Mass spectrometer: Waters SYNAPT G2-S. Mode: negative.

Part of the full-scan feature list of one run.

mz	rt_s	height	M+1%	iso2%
559.240	459	4.3e3	-	-
328.139	459	4.1e3	-	-
287.150	459	4.1e3	-	-
137.060	459	3.9e3	-	-
195.065	459	3.8e3	-	-
422.091	459	3.7e3	-	-
361.057	460	2.4e4	-	-
175.096	460	2.0e4	-	-
447.130	460	1.6e4	-	-
386.138	460	1.4e4	-	-
334.132	460	1.2e4	35	-
504.160	460	9.7e3	-	-
717.202	460	9.7e3	37	-
258.134	460	6.4e3	-	-
331.101	460	5.4e3	-	-
331.083	460	5.3e3	-	-
289.165	460	5.3e3	-	-
711.151	460	3.8e3	-	-
394.153	460	3.6e3	-	-
421.060	461	3.1e4	20	-
369.065	461	2.6e4	25	-
347.170	461	1.9e4	19	-
651.194	461	1.7e4	33	-
323.080	461	1.6e4	-	-
301.146	461	9.8e3	-	-
680.330	461	8.9e3	-	-
649.144	461	7.7e3	-	-
529.102	461	7.6e3	-	-
575.145	461	7.0e3	-	-
597.128	461	6.5e3	-	-
258.040	461	5.8e3	-	-
317.140	461	5.7e3	-	-
495.148	461	5.4e3	-	-
214.050	461	5.3e3	-	-
549.232	461	5.3e3	-	-
595.168	461	5.2e3	-	-
673.176	461	3.9e3	-	-
455.227	461	3.9e3	-	-
359.170	461	3.8e3	-	-
279.090	461	3.5e3	-	-
